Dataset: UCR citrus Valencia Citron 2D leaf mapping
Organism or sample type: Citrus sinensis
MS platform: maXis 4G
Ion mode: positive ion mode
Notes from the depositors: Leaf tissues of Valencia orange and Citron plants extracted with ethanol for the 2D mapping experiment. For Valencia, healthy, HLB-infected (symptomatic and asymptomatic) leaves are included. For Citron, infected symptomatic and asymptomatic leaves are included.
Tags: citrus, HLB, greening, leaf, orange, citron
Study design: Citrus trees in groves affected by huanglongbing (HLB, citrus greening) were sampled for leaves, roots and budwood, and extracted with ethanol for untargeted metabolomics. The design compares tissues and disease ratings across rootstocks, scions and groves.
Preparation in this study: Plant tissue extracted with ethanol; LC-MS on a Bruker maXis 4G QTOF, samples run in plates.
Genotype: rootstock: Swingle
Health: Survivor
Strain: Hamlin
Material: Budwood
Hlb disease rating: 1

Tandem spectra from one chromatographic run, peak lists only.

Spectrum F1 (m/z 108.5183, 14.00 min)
(93.044,783)
(108.517,999)

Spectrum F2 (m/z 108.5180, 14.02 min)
(99.514,999)

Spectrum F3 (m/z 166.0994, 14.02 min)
(80.950,68)
(112.094,104)
(121.976,57)
(123.086,66)
(124.089,443)
(125.079,140)
(126.075,60)
(126.107,79)
(137.967,55)
(148.091,93)
(149.092,120)
(154.978,63)
(166.098,999)

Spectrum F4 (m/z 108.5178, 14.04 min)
(94.054,373)
(98.517,507)
(108.517,999)

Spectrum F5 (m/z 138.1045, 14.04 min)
(80.946,131)
(97.070,79)
(120.071,53)
(138.103,999)

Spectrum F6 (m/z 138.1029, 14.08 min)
(97.084,53)
(98.070,59)
(109.065,92)
(116.972,92)
(122.086,122)
(138.101,999)

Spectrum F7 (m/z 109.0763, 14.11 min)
(97.011,49)
(106.017,61)
(109.077,999)

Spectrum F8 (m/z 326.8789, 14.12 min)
(80.949,67)
(90.977,999)
(91.980,135)
(116.973,77)
(158.965,936)
(161.071,117)
(176.973,99)
(189.078,90)
(190.971,85)
(191.042,126)
(210.884,90)
(220.875,122)
(228.890,95)
(235.016,85)
(239.070,306)
(239.135,90)
(245.860,158)
(246.906,90)
(251.905,112)
(253.070,85)
(257.966,90)
(259.101,103)
(261.896,234)
(262.897,130)
(263.889,130)
(279.910,472)
(280.913,85)
(284.909,108)
(286.901,103)
(297.107,95)
(298.114,77)
(302.752,99)
(303.318,63)
(324.253,112)
(325.114,103)
(325.328,220)

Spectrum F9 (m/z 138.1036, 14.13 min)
(96.055,63)
(96.082,56)
(116.972,157)
(122.073,43)
(138.104,999)

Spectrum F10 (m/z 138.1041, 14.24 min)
(97.075,54)
(110.074,69)
(116.972,72)
(138.103,999)

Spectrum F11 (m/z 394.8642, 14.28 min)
(80.947,109)
(90.977,999)
(156.994,118)
(158.964,722)
(160.046,118)
(167.039,91)
(169.023,95)
(190.971,109)
(208.892,95)
(208.917,136)
(216.906,136)
(223.875,68)
(226.879,109)
(226.958,477)
(228.896,77)
(240.075,59)
(241.978,73)
(260.033,91)
(327.034,54)
(337.101,82)
(338.091,86)
(353.015,127)
(356.712,100)
(393.203,123)
(393.263,173)

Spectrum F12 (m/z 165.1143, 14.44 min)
(84.047,113)
(119.984,130)
(124.087,308)
(125.085,52)
(126.082,104)
(139.101,82)
(147.090,317)
(148.017,91)
(148.074,82)
(148.091,174)
(163.092,139)
(165.116,999)

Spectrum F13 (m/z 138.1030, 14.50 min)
(97.038,49)
(97.077,70)
(121.068,67)
(122.096,85)
(138.104,999)

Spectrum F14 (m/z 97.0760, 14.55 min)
(82.053,47)
(97.076,999)

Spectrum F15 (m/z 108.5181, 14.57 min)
(98.951,999)

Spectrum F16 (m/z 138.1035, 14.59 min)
(76.891,28)
(77.038,19)
(81.059,27)
(96.067,24)
(108.072,29)
(111.068,20)
(114.950,18)
(115.964,24)
(121.069,28)
(138.104,999)

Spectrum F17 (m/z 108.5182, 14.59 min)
(92.048,999)

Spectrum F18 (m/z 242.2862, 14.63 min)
(90.977,184)
(135.993,34)
(153.077,39)
(174.932,31)
(182.157,34)
(189.059,28)
(199.111,31)
(200.053,27)
(242.287,999)

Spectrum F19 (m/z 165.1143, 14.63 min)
(123.093,275)
(124.093,78)
(125.085,431)
(129.969,41)
(135.972,63)
(147.094,212)
(148.073,104)
(148.092,123)
(165.116,999)

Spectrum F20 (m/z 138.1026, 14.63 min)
(96.946,100)
(97.075,174)
(102.949,91)
(115.941,209)
(115.993,52)
(116.975,252)
(126.967,96)
(128.938,113)
(136.110,109)
(138.105,999)

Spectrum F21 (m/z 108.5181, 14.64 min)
(87.007,194)
(88.003,201)
(89.015,263)
(92.912,248)
(98.013,999)
(106.017,736)

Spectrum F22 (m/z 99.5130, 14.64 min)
(74.937,67)
(78.998,82)
(88.005,200)
(89.003,115)
(92.951,57)
(94.940,49)
(97.010,999)
(97.071,29)
(98.006,293)

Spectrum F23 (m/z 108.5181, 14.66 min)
(87.004,396)
(88.007,83)
(89.011,68)
(95.012,68)
(96.010,452)
(97.007,140)
(97.948,35)
(98.014,999)
(98.996,76)
(99.947,41)
(105.019,49)
(107.018,200)

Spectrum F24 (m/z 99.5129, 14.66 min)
(74.937,32)
(83.997,26)
(87.005,50)
(88.005,326)
(89.003,42)
(90.948,22)
(96.010,62)
(97.010,999)
(98.008,195)

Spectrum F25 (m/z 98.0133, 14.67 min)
(74.939,250)
(75.879,123)
(77.997,87)
(79.002,254)
(86.025,80)
(87.005,348)
(88.005,999)
(88.052,109)
(92.946,275)
(96.010,387)
(98.013,583)

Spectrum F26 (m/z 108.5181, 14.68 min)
(86.028,63)
(87.004,826)
(88.023,48)
(89.009,57)
(91.009,45)
(93.008,48)
(95.010,118)
(95.033,142)
(96.010,740)
(97.009,69)
(97.029,75)
(97.952,50)
(98.013,999)
(99.013,45)
(99.946,103)
(100.007,46)
(100.026,94)
(104.036,48)
(104.989,45)
(106.012,87)

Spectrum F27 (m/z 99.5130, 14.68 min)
(74.937,73)
(78.001,27)
(87.005,112)
(88.005,270)
(89.001,32)
(92.008,23)
(96.013,42)
(96.106,21)
(97.010,999)
(98.007,147)

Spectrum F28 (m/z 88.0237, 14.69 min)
(77.990,717)
(84.254,999)
(86.482,563)
(86.501,615)

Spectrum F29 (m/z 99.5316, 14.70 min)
(78.996,72)
(79.019,112)
(87.004,606)
(88.005,394)
(88.024,393)
(88.997,37)
(89.999,63)
(90.947,71)
(92.947,89)
(96.009,404)
(97.009,999)
(97.034,79)
(98.009,262)

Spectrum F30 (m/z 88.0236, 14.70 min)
(86.005,999)

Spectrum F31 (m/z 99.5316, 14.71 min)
(79.018,46)
(79.998,41)
(87.005,458)
(87.055,58)
(88.005,283)
(88.023,420)
(90.009,46)
(90.950,51)
(96.010,984)
(97.010,999)
(97.027,262)
(98.008,199)

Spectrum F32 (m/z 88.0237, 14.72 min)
(74.935,270)
(86.007,999)
(86.087,400)

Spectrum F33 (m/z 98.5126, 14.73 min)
(79.017,24)
(79.886,37)
(84.041,37)
(86.007,64)
(87.004,999)
(88.006,126)
(88.022,46)
(90.950,89)
(95.012,58)
(95.102,32)
(96.009,709)
(97.010,95)

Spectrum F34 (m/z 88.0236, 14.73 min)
(77.998,419)
(86.007,999)

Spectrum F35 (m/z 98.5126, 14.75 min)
(78.001,36)
(86.006,27)
(86.884,23)
(87.004,999)
(87.076,21)
(90.947,48)
(95.013,51)
(96.010,959)
(97.012,26)

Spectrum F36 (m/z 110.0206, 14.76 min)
(77.999,69)
(86.008,58)
(87.005,999)
(88.006,29)
(90.949,23)
(95.013,26)
(96.010,708)
(97.010,66)
(98.014,78)
(99.014,252)
(99.948,35)
(105.014,85)
(108.018,48)
(110.021,100)

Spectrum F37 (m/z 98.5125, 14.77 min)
(82.996,46)
(86.009,35)
(87.005,999)
(88.005,34)
(90.949,54)
(96.010,843)
(97.010,52)

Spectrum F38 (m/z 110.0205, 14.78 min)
(77.998,38)
(86.007,50)
(87.004,999)
(95.011,36)
(96.010,743)
(97.009,57)
(98.015,57)
(99.013,268)
(99.948,22)
(105.015,109)
(110.020,84)

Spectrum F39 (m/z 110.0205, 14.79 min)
(77.999,42)
(86.006,36)
(87.005,999)
(88.005,50)
(90.947,24)
(95.013,53)
(96.010,812)
(97.011,37)
(98.015,53)
(99.013,248)
(105.015,68)
(106.016,28)
(108.019,43)
(110.022,92)

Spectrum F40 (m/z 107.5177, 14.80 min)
(85.943,141)
(86.006,771)
(87.005,233)
(88.953,68)
(90.948,123)
(95.012,999)
(95.037,192)
(96.009,196)
(97.016,114)
(104.017,219)
(104.038,246)
